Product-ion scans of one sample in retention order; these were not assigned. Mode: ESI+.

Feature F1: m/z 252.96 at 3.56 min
MZ               INTENSITY [%]
252.95           49
252.90           19
234.95           100
224.90           23
218.93           19
216.94           52
207.47           20
199.93           20
198.92           41
190.88           20
185.93           20
180.91           28
172.89           18
168.30           18
167.91           17
145.95           17
138.96           18
134.95           25
124.99           17
63.14            30
58.97            17
45.67            21

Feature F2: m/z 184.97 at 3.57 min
MZ               INTENSITY [%]
174.97           45
164.46           27
143.98           27
142.98           29
140.95           24
136.94           38
136.25           43
135.97           24
134.94           24
134.48           63
134.37           25
133.98           100
125.47           26
124.97           35
121.95           31
116.93           27
112.63           24
112.17           23
106.96           29
97.98            26
97.96            29
88.95            34

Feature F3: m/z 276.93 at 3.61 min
MZ               INTENSITY [%]
252.96           34
252.92           35
234.95           27
231.91           34
230.94           32
229.94           30
226.45           35
216.94           59
216.91           31
212.91           27
200.93           28
199.92           28
198.93           100
196.91           30
194.92           51
183.91           29
178.56           32
177.92           32
159.68           30
139.37           32
135.94           32
97.24            32

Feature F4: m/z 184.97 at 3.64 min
MZ               INTENSITY [%]
174.99           34
152.97           39
143.49           34
142.98           32
138.82           31
134.97           35
134.94           31
134.06           28
133.98           100
130.79           35
126.05           31
125.97           30
124.97           89
121.03           35
116.93           38
115.97           91
108.64           38
106.96           35
90.21            40
88.95            54
86.59            28
75.17            35

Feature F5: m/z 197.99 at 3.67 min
MZ               INTENSITY [%]
179.06           15
176.98           16
174.97           46
173.93           17
168.96           18
158.96           33
157.97           17
156.99           17
156.96           35
156.44           17
148.95           31
145.95           21
141.47           19
140.96           37
138.96           100
134.94           19
134.84           17
120.95           17
117.93           16
90.54            16
78.57            16
63.38            18

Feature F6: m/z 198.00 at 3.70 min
MZ               INTENSITY [%]
195.90           27
176.98           100
174.97           64
170.96           22
166.47           30
158.97           28
158.47           24
156.97           77
156.94           26
154.96           31
152.97           25
150.37           22
147.97           22
142.97           23
140.96           67
138.96           76
138.58           25
137.95           22
122.95           84
120.95           38
78.16            24
45.02            22

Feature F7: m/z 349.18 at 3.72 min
MZ               INTENSITY [%]
349.18           100
330.89           32
329.87           29
322.89           27
306.89           35
300.86           37
300.41           30
298.90           28
293.39           33
279.87           25
276.87           29
269.92           35
269.39           25
268.90           26
257.85           29
221.57           33
213.42           44
206.88           26
197.46           29
195.08           33
191.05           28
124.11           31

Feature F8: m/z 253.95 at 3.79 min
MZ               INTENSITY [%]
236.94           22
235.99           22
234.95           100
223.92           22
220.94           19
217.91           19
216.97           21
216.94           33
209.93           25
199.94           23
198.93           73
193.53           19
183.93           22
178.90           18
172.41           27
158.92           21
156.97           18
149.36           22
144.00           19
109.92           25
80.87            20
63.99            29

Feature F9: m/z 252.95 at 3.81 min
MZ               INTENSITY [%]
252.96           31
243.42           17
239.04           15
235.94           17
234.95           100
233.95           15
232.95           18
218.93           22
217.93           15
216.93           35
215.95           17
212.46           18
204.73           16
201.93           15
199.94           16
198.93           70
198.81           19
190.04           15
183.92           21
154.92           16
136.95           22
90.35            16

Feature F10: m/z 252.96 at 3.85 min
MZ               INTENSITY [%]
252.96           37
234.94           53
231.92           28
218.95           28
218.17           29
217.94           21
216.94           100
212.92           21
208.92           23
206.11           20
200.92           41
200.42           27
199.93           38
198.93           67
177.40           25
153.01           20
152.96           23
110.79           21
104.62           22
90.05            23
81.21            22
51.02            23

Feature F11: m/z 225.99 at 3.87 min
MZ               INTENSITY [%]
202.98           18
202.96           6
186.92           23
178.93           30
174.98           100
166.96           26
156.97           26
154.90           28
151.96           17
150.74           24
148.95           26
140.96           18
139.95           33
138.97           31
137.42           8
134.94           20
122.97           21
120.96           30
116.93           35
105.96           25
101.95           23
88.41            19

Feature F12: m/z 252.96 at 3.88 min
MZ               INTENSITY [%]
252.96           37
236.97           24
234.95           93
216.93           37
202.45           24
199.93           21
198.93           100
195.92           22
194.91           27
185.94           29
185.90           32
183.88           25
173.10           26
164.93           24
164.53           21
160.37           33
156.97           24
123.17           26
105.76           25
90.99            22
77.77            27
74.91            23

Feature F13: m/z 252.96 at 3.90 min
MZ               INTENSITY [%]
235.93           30
234.95           100
231.43           33
221.80           27
218.94           26
216.94           73
214.95           25
213.94           36
209.75           32
208.93           36
200.93           48
198.93           27
194.90           32
190.41           25
177.90           27
152.95           26
150.95           26
149.98           37
138.96           27
107.30           38
83.44            34
72.57            37

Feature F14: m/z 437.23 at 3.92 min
MZ               INTENSITY [%]
437.26           31
437.23           100
392.86           33
370.88           23
367.89           29
356.93           27
355.90           35
351.05           45
350.89           28
335.83           20
315.86           25
312.85           26
312.42           25
282.87           21
281.90           34
260.86           22
257.13           21
230.92           36
215.73           28
177.09           21
140.92           23
91.70            22

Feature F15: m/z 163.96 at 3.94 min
MZ               INTENSITY [%]
163.97           58
142.98           48
138.96           24
134.94           31
133.98           100
124.97           72
123.04           45
119.04           40
116.97           41
116.94           34
115.97           46
113.32           51
112.00           49
108.54           33
106.97           54
103.96           34
98.97            36
97.96            53
82.31            25

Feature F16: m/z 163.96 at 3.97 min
MZ               INTENSITY [%]
156.03           19
149.97           15
145.94           20
143.48           24
142.98           25
135.98           13
135.14           9
134.94           35
134.47           21
133.98           100
124.97           26
122.97           24
117.93           19
115.97           24
107.96           24
106.96           17
104.94           18
97.95            24
90.53            13
89.14            17
88.95            18
45.41            19

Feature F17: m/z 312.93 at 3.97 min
MZ               INTENSITY [%]
313.21           24
296.92           24
294.98           30
294.92           78
281.55           29
276.91           100
272.88           25
271.91           25
261.41           25
260.88           23
259.90           23
258.92           25
258.89           68
250.98           28
246.92           29
199.41           32
176.94           24
173.00           26
166.91           28
149.68           25
136.92           28
113.59           24

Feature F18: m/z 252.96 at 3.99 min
MZ               INTENSITY [%]
252.96           23
239.94           23
236.94           23
234.95           100
233.96           20
233.43           24
221.92           26
216.94           65
204.96           24
200.93           39
198.93           38
195.10           21
194.95           24
180.92           43
174.99           24
172.97           28
172.89           22
168.92           20
163.93           27
162.77           20
156.97           28
84.97            24

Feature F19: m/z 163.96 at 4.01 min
MZ               INTENSITY [%]
147.09           27
142.99           100
133.98           57
120.94           27
116.93           39
106.96           57
97.95            58
88.95            59
81.66            55
75.59            49
60.03            5

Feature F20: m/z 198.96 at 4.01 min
MZ               INTENSITY [%]
176.98           35
175.97           24
174.98           100
167.95           21
158.99           41
156.97           45
154.96           21
153.32           20
152.88           23
143.44           18
140.96           37
138.95           61
134.94           21
128.57           21
123.95           19
122.95           55
120.95           49
119.05           24
93.60            22
78.62            24
68.31            24
53.56            20

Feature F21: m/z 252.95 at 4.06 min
MZ               INTENSITY [%]
252.96           18
236.95           25
234.95           100
232.42           20
218.94           22
217.93           35
216.93           43
204.95           17
198.93           79
185.90           18
180.92           30
176.90           19
176.38           19
173.47           30
167.93           17
167.47           21
165.43           19
157.92           18
145.52           20
128.26           19
120.95           19
99.54            23

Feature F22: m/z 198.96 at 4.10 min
MZ               INTENSITY [%]
194.90           30
176.98           34
174.97           64
161.96           20
158.97           83
157.96           36
156.96           100
155.50           23
154.47           19
149.98           22
144.95           23
140.96           28
138.96           53
134.94           22
130.35           23
129.95           19
122.97           20
122.95           20
120.95           43
116.93           21
74.31            20
73.06            22

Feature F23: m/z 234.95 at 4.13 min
MZ               INTENSITY [%]
234.95           100
233.01           41
219.94           50
216.94           67
212.92           44
208.94           32
203.93           38
200.94           50
200.93           62
198.94           41
198.91           40
194.93           32
168.92           39
167.91           33
164.30           37
162.90           33
162.06           57
160.90           36
134.96           46
104.96           47
72.26            35
58.30            44

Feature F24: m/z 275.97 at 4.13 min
MZ               INTENSITY [%]
260.91           21
252.96           33
248.94           32
235.00           19
234.95           34
233.91           18
221.92           20
218.17           18
217.94           19
216.96           34
213.92           19
208.93           20
200.56           20
198.93           100
196.91           19
180.96           22
180.92           29
175.02           25
158.93           22
134.94           21
125.35           18
116.94           19

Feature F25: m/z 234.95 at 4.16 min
MZ               INTENSITY [%]
234.99           27
222.45           27
216.94           100
199.93           22
198.93           35
193.95           33
191.95           42
183.91           22
180.91           41
178.92           25
174.43           32
168.92           23
160.92           24
156.97           25
147.92           35
132.95           24
131.92           23
128.91           22
101.06           34
70.81            21
62.35            27
45.61            27

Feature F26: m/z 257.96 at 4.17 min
MZ               INTENSITY [%]
254.87           27
252.95           33
236.95           34
234.94           50
218.93           35
216.93           33
212.92           26
198.92           100
193.05           25
191.94           38
182.91           28
179.42           25
168.96           33
163.96           30
157.00           27
156.89           34
146.96           25
134.94           25
115.97           33
84.27            25
79.85            25
75.20            34

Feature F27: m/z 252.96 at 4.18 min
MZ               INTENSITY [%]
252.98           21
235.96           37
235.92           20
234.95           61
221.91           22
217.94           24
216.93           100
213.02           18
202.81           23
200.92           31
198.93           26
194.90           27
183.91           36
172.89           19
167.92           35
158.92           37
117.73           21
106.15           22
102.16           24
80.19            22
73.09            21
52.93            21

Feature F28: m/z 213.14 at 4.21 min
MZ               INTENSITY [%]
200.95           58
184.92           43
178.94           46
174.99           46
172.96           50
171.10           40
163.96           48
160.91           46
158.92           50
155.46           41
142.98           100
134.98           55
133.98           82
127.94           52
125.68           39
124.97           53
122.29           46
120.97           41
116.47           75
115.96           42
108.96           46
77.29            50

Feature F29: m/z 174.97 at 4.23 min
MZ               INTENSITY [%]
174.98           56
168.96           31
165.98           35
158.97           46
156.96           30
156.87           35
155.97           35
142.99           100
140.96           32
133.98           36
125.98           38
125.21           39
122.94           30
120.95           31
118.92           40
116.93           31
109.69           46
98.46            38
88.12            38
69.15            38
58.35            34
48.78            53

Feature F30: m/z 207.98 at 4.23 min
MZ               INTENSITY [%]
194.90           61
191.49           45
184.97           30
174.99           100
174.42           25
174.33           18
170.07           40
167.81           17
166.96           41
162.92           41
158.96           13
156.97           43
150.95           42
140.95           38
138.96           41
124.92           50
122.94           46
121.10           13
116.96           5
104.96           62

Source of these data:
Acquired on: maXis
Run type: blank
Project: ICBG Stuffs Upload
